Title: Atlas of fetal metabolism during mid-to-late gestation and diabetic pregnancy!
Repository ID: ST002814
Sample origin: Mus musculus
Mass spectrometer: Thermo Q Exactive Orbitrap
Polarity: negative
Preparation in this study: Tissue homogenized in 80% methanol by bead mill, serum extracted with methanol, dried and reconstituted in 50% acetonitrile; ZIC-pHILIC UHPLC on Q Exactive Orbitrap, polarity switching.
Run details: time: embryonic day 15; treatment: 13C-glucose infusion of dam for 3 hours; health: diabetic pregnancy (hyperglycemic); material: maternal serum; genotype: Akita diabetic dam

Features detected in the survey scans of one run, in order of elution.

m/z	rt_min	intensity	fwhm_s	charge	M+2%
376.065	5.39	5.2e4	30	-	-
297.013	5.39	5.2e4	49	-	-
628.096	5.39	4.1e4	24	-	-
659.062	5.39	2.7e4	27	-	-
318.930	5.39	2.4e4	15	-	-
112.039	5.39	1.6e4	33	-	-
410.124	5.44	4.4e5	52	-	-
198.960	5.44	3.6e5	12	1	-
632.170	5.44	1.4e5	125	1	16
265.008	5.44	1.1e5	46	-	-
197.038	5.44	9.6e4	34	-	-
116.103	5.44	7.8e4	15	-	-
429.048	5.44	6.9e4	46	-	-
199.079	5.44	6.9e4	27	-	-
190.988	5.44	6.0e4	40	-	-
199.059	5.44	4.6e4	59	-	-
398.052	5.44	4.5e4	18	-	-
190.948	5.44	4.2e4	43	-	-
390.079	5.44	4.0e4	43	-	-
127.075	5.44	3.9e4	68	-	-
397.083	5.44	3.8e4	15	-	-
510.043	5.44	2.7e4	27	-	-
200.002	5.44	2.5e4	106	-	-
412.119	5.44	2.2e4	21	-	-
282.279	5.44	2.0e4	37	-	-
155.106	5.44	2.0e4	52	-	-
497.058	5.44	1.9e4	24	-	-
383.045	5.49	3.5e5	18	1	-
182.988	5.49	1.5e5	59	-	-
194.028	5.49	1.5e5	34	1	-
443.044	5.49	9.9e4	40	-	-
116.056	5.49	8.1e4	12	-	-
394.072	5.49	7.1e4	18	-	-
116.066	5.49	6.7e4	22	-	-
369.059	5.49	5.7e4	28	-	-
581.031	5.49	4.6e4	37	-	-
504.056	5.49	4.4e4	30	-	-
451.091	5.49	3.6e4	25	-	-
854.175	5.49	2.8e4	21	-	-
127.038	5.49	2.7e4	62	-	-
459.018	5.49	2.2e4	34	-	-
267.050	5.49	2.1e4	25	-	-
166.109	5.49	1.9e4	21	-	-
152.070	5.49	1.6e4	78	-	-
171.065	5.54	3.4e5	43	1	-
199.008	5.54	3.1e5	18	-	-
363.105	5.54	1.1e5	34	-	-
187.096	5.54	8.8e4	34	-	-
99.007	5.54	7.7e4	34	-	-
122.974	5.54	7.2e4	71	-	-
632.148	5.54	7.1e4	40	-	-
373.100	5.54	7.0e4	24	-	-
353.039	5.54	6.5e4	18	-	-
190.992	5.54	5.4e4	18	-	-
134.034	5.54	4.6e4	31	-	-
191.027	5.54	4.1e4	31	-	-
381.080	5.54	3.9e4	25	-	-
94.989	5.54	3.8e4	109	-	-
117.066	5.54	2.7e4	31	-	-
113.059	5.54	1.8e4	81	-	-
351.070	5.59	4.1e5	25	1	-
152.994	5.59	3.4e5	28	-	-
173.055	5.59	1.9e5	37	-	-
128.070	5.59	8.7e4	31	-	-
236.992	5.59	7.5e4	43	-	-
116.074	5.59	6.0e4	25	-	-
116.074	5.59	4.9e4	22	-	-
277.023	5.59	4.3e4	22	-	-
437.167	5.59	4.1e4	25	-	-
182.974	5.59	4.1e4	69	-	-
603.012	5.59	3.8e4	31	-	-
378.061	5.59	3.1e4	28	-	-
373.052	5.59	3.0e4	40	-	-
144.065	5.59	2.6e4	63	-	-
329.086	5.59	1.9e4	22	-	-
151.024	5.64	4.8e5	37	1	-
294.992	5.64	3.4e5	37	-	-
420.126	5.64	2.3e5	40	1	-
433.121	5.64	2.0e5	25	1	11
380.987	5.64	1.8e5	37	1	-
372.969	5.64	1.2e5	34	-	-
116.057	5.64	9.7e4	28	-	-
450.978	5.64	9.5e4	31	1	-
379.100	5.64	7.1e4	21	-	-
388.079	5.64	6.6e4	28	-	-
233.077	5.64	5.9e4	28	-	-
116.037	5.64	5.7e4	34	-	-
435.087	5.64	5.0e4	25	-	-
379.991	5.64	4.9e4	37	-	-
465.087	5.64	4.0e4	28	-	-
265.043	5.64	3.7e4	37	-	-
371.973	5.64	3.7e4	28	-	-
111.007	5.64	3.1e4	119	-	-
129.001	5.64	3.0e4	37	-	-
413.045	5.64	2.9e4	24	-	-
402.968	5.64	2.4e4	25	-	-
359.075	5.64	2.3e4	15	-	-
318.995	5.64	2.1e4	19	-	-
465.026	5.64	2.1e4	18	-	-
192.086	5.64	2.0e4	19	-	-
181.035	5.64	1.9e4	22	-	-
349.089	5.64	1.8e4	15	-	-
94.982	5.64	1.6e4	51	-	-
293.996	5.69	8.7e4	37	-	-
480.138	5.69	8.4e4	28	-	-
261.011	5.69	7.0e4	28	-	-
298.955	5.69	3.4e4	22	-	-
286.990	5.69	3.3e4	34	-	-
296.072	5.69	2.8e4	16	-	-
324.992	5.69	2.7e4	25	-	-
326.982	5.69	2.7e4	15	-	-
305.000	5.69	2.6e4	24	-	-
432.105	5.69	2.4e4	15	-	-
143.044	5.69	2.3e4	31	-	-
417.151	5.69	2.1e4	15	-	-
160.948	5.69	1.8e4	44	-	-
168.076	5.75	2.8e5	25	1	-
239.565	5.75	6.6e4	28	-	-
377.084	5.75	6.4e4	22	-	-
250.035	5.75	5.6e4	57	-	-
283.077	5.75	5.2e4	44	-	-
514.097	5.75	2.7e4	34	-	-
453.136	5.75	2.6e4	19	-	-
306.057	5.75	2.6e4	22	-	-
253.092	5.75	2.0e4	19	-	-
276.985	5.75	1.8e4	22	-	-
105.018	5.80	2.9e5	28	1	-
249.006	5.80	2.2e5	28	1	-
182.935	5.80	1.5e5	34	-	-
182.898	5.80	1.3e5	87	-	-
184.893	5.80	4.2e4	159	-	-
304.010	5.80	4.2e4	66	-	-
114.022	5.80	3.6e4	13	-	-
302.054	5.80	3.5e4	25	-	-
94.954	5.80	3.3e4	93	-	-
108.028	5.80	3.2e4	25	-	-
217.070	5.80	2.6e4	57	-	-
165.996	5.80	2.5e4	51	-	-
128.979	5.80	2.4e4	43	-	-
387.152	5.80	1.9e4	13	-	-
377.140	5.80	1.7e4	19	-	-
148.032	5.80	1.6e4	34	-	-
187.107	5.85	2.8e5	28	1	-
177.039	5.85	2.3e5	96	1	11
331.090	5.85	1.7e5	22	-	-
217.107	5.85	1.3e5	31	-	-
353.071	5.85	1.2e5	19	-	-
102.037	5.85	2.9e4	234	-	-
178.016	5.85	2.7e4	38	-	-
235.952	5.85	2.6e4	44	-	-
243.086	5.85	2.4e4	60	-	-
229.070	5.85	2.0e4	47	-	-
183.059	5.85	1.9e4	28	-	-
124.039	5.85	1.8e4	48	-	-
358.990	5.85	1.7e4	22	-	-
155.000	5.85	1.5e4	13	-	-
402.092	5.90	2.0e5	22	1	-
153.026	5.90	9.3e4	35	-	-
966.455	5.90	9.0e4	38	3	-
966.344	5.90	8.1e4	25	3	-
342.132	5.90	6.3e4	28	-	-
869.708	5.90	5.3e4	22	-	-
613.179	5.90	4.5e4	16	-	-
870.009	5.90	4.4e4	28	-	-
869.608	5.90	3.9e4	44	2	-
114.067	5.90	3.9e4	31	-	-
418.066	5.90	3.8e4	13	-	-
182.979	5.90	3.5e4	41	-	-
160.006	5.90	3.4e4	44	-	-
424.074	5.90	3.4e4	19	-	-
224.081	5.90	3.0e4	81	-	-
180.000	5.90	2.9e4	19	-	-
281.013	5.90	2.6e4	22	-	-
244.118	5.90	2.3e4	32	-	-
545.187	5.90	1.8e4	13	-	-
138.986	5.90	1.6e4	31	-	-
227.091	5.90	1.4e4	32	-	-
202.047	5.96	3.7e5	31	1	-
391.153	5.96	3.5e5	25	1	-
151.059	5.96	3.2e5	28	-	-
383.121	5.96	3.1e5	19	1	-
183.027	5.96	1.3e5	44	-	-
312.119	5.96	1.2e5	19	-	-
334.101	5.96	1.1e5	22	-	-
152.063	5.96	7.8e4	25	-	-
153.066	5.96	5.7e4	25	-	-
966.233	5.96	5.5e4	38	3	-
263.099	5.96	5.3e4	22	-	-
869.809	5.96	4.9e4	25	-	-
405.102	5.96	4.8e4	22	-	-
215.091	5.96	4.5e4	44	-	-
114.018	5.96	4.4e4	38	-	-
594.208	5.96	4.3e4	16	-	-
413.134	5.96	4.1e4	35	-	-
361.139	5.96	3.8e4	13	-	-
128.009	5.96	3.6e4	31	-	-
285.080	5.96	3.4e4	22	-	-
154.069	5.96	3.1e4	25	-	-
114.087	5.96	2.8e4	22	-	-
137.026	5.96	2.8e4	112	-	-
333.011	5.96	2.8e4	22	-	-
212.022	5.96	2.7e4	22	-	-
966.121	5.96	2.6e4	41	-	-
255.034	5.96	2.5e4	19	-	-
300.025	5.96	2.1e4	19	-	-
170.081	5.96	2.0e4	63	-	-
166.109	5.96	1.9e4	32	-	-
220.146	5.96	1.9e4	60	-	-
406.900	5.96	1.8e4	22	-	-
129.999	5.96	1.7e4	38	-	-
139.005	5.96	1.7e4	31	-	-
354.030	6.01	1.2e5	28	-	-
115.002	6.01	9.4e4	32	-	-
137.035	6.01	9.0e4	13	-	-
242.040	6.01	7.6e4	38	-	-
869.909	6.01	7.1e4	22	-	-
399.094	6.01	5.1e4	22	-	-
218.021	6.01	4.7e4	35	-	-
180.129	6.01	4.1e4	19	-	-
324.071	6.01	3.5e4	25	-	-
163.038	6.01	3.5e4	22	-	-
173.044	6.01	3.1e4	69	-	-
156.076	6.01	3.0e4	28	-	-
329.123	6.01	2.9e4	54	-	-
356.082	6.01	2.3e4	22	-	-
310.128	6.01	2.1e4	28	-	-
209.065	6.01	1.9e4	25	-	-
258.014	6.01	1.5e4	25	-	-
229.047	6.06	2.1e5	25	-	-
182.899	6.06	1.2e5	12	-	-
252.108	6.06	9.5e4	25	-	-
182.954	6.06	9.4e4	63	-	-
277.085	6.06	8.4e4	22	1	-
360.141	6.06	6.4e4	16	-	-
967.011	6.06	4.8e4	35	-	-
184.951	6.06	3.4e4	31	-	-
295.083	6.06	3.3e4	29	-	-
522.243	6.06	3.2e4	16	-	-
362.076	6.06	3.0e4	19	-	-
401.154	6.06	2.2e4	16	-	-
520.264	6.06	1.9e4	13	-	-
246.097	6.06	1.6e4	22	-	-
341.170	6.11	2.0e5	22	1	-
99.044	6.11	6.9e4	32	-	-
339.191	6.11	6.7e4	22	-	-
220.081	6.11	6.6e4	28	-	-
363.152	6.11	4.9e4	19	-	-
159.076	6.11	4.2e4	19	-	-
292.150	6.11	3.5e4	19	-	-
120.065	6.11	3.0e4	25	-	-
346.160	6.11	2.8e4	22	-	-
251.076	6.11	2.7e4	19	-	-
544.225	6.11	2.6e4	13	-	-
361.173	6.11	2.6e4	12	-	-
552.257	6.11	2.4e4	12	-	-
83.012	6.11	1.9e4	26	-	-
283.067	6.11	1.9e4	22	-	-
255.059	6.11	1.8e4	12	-	-
122.023	6.11	1.5e4	32	-	-
136.032	6.17	4.6e5	53	-	-
139.042	6.17	2.3e5	32	-	-
138.038	6.17	1.9e5	29	-	-
220.118	6.17	1.4e5	29	-	-
137.035	6.17	1.2e5	41	-	-
132.029	6.17	9.8e4	32	-	-
158.117	6.17	8.8e4	26	-	-
205.070	6.17	7.9e4	28	-	-
305.010	6.17	7.9e4	28	-	-
184.966	6.17	5.6e4	41	-	-
160.096	6.17	2.3e4	19	-	-
290.087	6.17	2.1e4	22	-	-
174.076	6.17	1.7e4	31	-	-
203.102	6.17	1.7e4	12	-	-
356.118	6.17	1.4e4	13	-	-
86.023	6.17	1.4e4	22	-	-
238.006	6.17	1.4e4	19	-	-
300.038	6.22	2.2e5	44	1	-
164.037	6.22	1.3e5	19	-	-
141.015	6.22	5.6e4	26	-	-
436.120	6.22	4.3e4	16	-	-
316.979	6.22	3.8e4	29	-	-
201.123	6.22	3.5e4	19	-	-
327.158	6.22	3.2e4	22	-	-
308.994	6.22	3.1e4	22	-	-
185.005	6.22	3.1e4	26	-	-
275.087	6.22	2.3e4	22	-	-
173.956	6.22	2.2e4	22	-	-
132.065	6.22	2.1e4	35	-	-
342.118	6.22	2.0e4	19	-	-
197.956	6.22	2.0e4	44	-	-
193.070	6.22	1.9e4	25	-	-
257.923	6.22	1.9e4	35	-	-
304.100	6.22	1.8e4	16	-	-
308.012	6.22	1.8e4	25	-	-
190.034	6.22	1.4e4	13	-	-
172.956	6.27	2.1e5	51	-	-
245.113	6.27	8.3e4	22	-	-
195.073	6.27	5.4e4	19	-	-
347.057	6.27	5.3e4	16	-	-
175.060	6.27	4.6e4	29	-	-
184.934	6.27	4.5e4	38	-	-
182.929	6.27	4.4e4	78	-	-
184.988	6.27	4.1e4	41	-	-
336.897	6.27	4.1e4	57	-	-
154.946	6.27	2.6e4	48	-	-
299.072	6.27	2.0e4	13	-	-
194.939	6.27	1.8e4	16	-	-
134.971	6.27	1.8e4	16	-	-
224.998	6.27	1.6e4	13	-	-
163.023	6.32	3.1e5	44	1	-
146.044	6.32	3.1e5	16	-	-
287.051	6.32	2.4e5	22	-	-
367.064	6.32	2.1e5	22	-	-
122.966	6.32	6.6e4	54	-	-
258.920	6.32	6.5e4	57	-	-
276.930	6.32	5.7e4	54	-	-
184.967	6.32	5.6e4	16	-	-
341.120	6.32	3.5e4	13	-	-
184.952	6.32	3.2e4	35	-	-
305.098	6.32	2.8e4	22	-	-
359.097	6.32	2.7e4	16	-	-
188.938	6.32	2.7e4	19	-	-
262.122	6.32	2.2e4	16	-	-
140.976	6.32	2.1e4	19	-	-
253.092	6.32	1.7e4	19	-	-
174.953	6.32	1.7e4	16	-	-
102.054	6.38	3.3e5	29	-	-
182.896	6.38	1.3e5	26	-	-
173.081	6.38	5.0e4	29	-	-
334.990	6.38	4.8e4	32	-	-
248.059	6.38	4.6e4	22	-	-
370.075	6.38	4.3e4	13	-	-
340.985	6.38	3.8e4	19	-	-
230.015	6.38	3.4e4	13	-	-
298.912	6.38	3.1e4	54	-	-
405.151	6.38	2.9e4	13	-	-
404.104	6.38	2.5e4	13	-	-
309.006	6.38	2.1e4	51	-	-
94.982	6.38	1.8e4	41	-	-
303.057	6.43	3.6e5	19	1	-
197.021	6.43	3.0e5	23	-	-
189.001	6.43	2.8e5	16	-	-
333.067	6.43	2.2e5	16	-	-
359.047	6.43	2.0e5	19	1	-
378.107	6.43	1.2e5	19	-	-
331.052	6.43	8.4e4	19	-	-
228.994	6.43	7.7e4	16	-	-
251.002	6.43	6.6e4	13	-	-
361.062	6.43	4.8e4	16	-	-
347.083	6.43	3.7e4	19	-	-
444.958	6.43	3.6e4	13	-	-
166.012	6.43	3.0e4	16	-	-
345.067	6.43	2.9e4	13	-	-
182.976	6.43	2.8e4	48	-	-
94.991	6.43	2.8e4	48	-	-
328.125	6.43	2.1e4	13	-	-
357.030	6.49	1.6e5	16	-	-
166.961	6.49	1.3e5	16	-	-
211.000	6.49	7.4e4	41	-	-
246.960	6.49	5.5e4	13	-	-
377.057	6.49	3.6e4	16	-	-
413.070	6.49	3.5e4	13	-	-
228.086	6.49	2.7e4	32	-	-
167.004	6.49	2.6e4	13	-	-
114.956	6.49	2.2e4	112	-	-
205.036	6.54	3.6e5	19	-	-
142.916	6.54	3.1e5	22	-	-
140.918	6.54	3.0e5	25	-	-
224.978	6.54	2.8e5	13	-	-
268.928	6.54	1.0e5	13	-	-
226.975	6.54	9.7e4	13	-	-
270.926	6.54	9.7e4	13	-	-
316.002	6.54	7.7e4	16	-	-
318.000	6.54	7.6e4	16	-	-
332.858	6.54	6.2e4	13	-	-
257.077	6.54	5.4e4	16	-	-
330.860	6.54	4.7e4	16	-	-
205.538	6.54	4.3e4	16	-	-
325.093	6.54	4.0e4	13	-	-
254.881	6.59	5.0e5	19	-	-
252.883	6.59	4.7e5	19	-	-
411.081	6.59	4.1e5	24	-	-
339.000	6.59	1.3e5	13	-	-
337.002	6.59	1.3e5	15	-	-
214.954	6.59	7.9e4	13	-	-
279.003	6.59	7.2e4	16	-	-
305.044	6.59	6.0e4	31	-	-
230.968	6.59	5.5e4	13	-	-
255.880	6.59	5.4e4	13	-	-
253.882	6.59	4.6e4	13	-	-
433.062	6.59	4.0e4	21	-	-
133.013	6.59	3.7e4	32	-	-
135.070	6.59	3.3e4	38	-	-
239.114	6.65	5.1e5	21	1	-
168.017	6.65	3.2e5	28	-	-
167.043	6.65	2.9e5	24	-	-
96.978	6.65	2.5e5	15	-	-
293.053	6.65	2.4e5	24	1	30
269.015	6.65	2.3e5	21	-	-
166.963	6.65	2.1e5	24	-	-
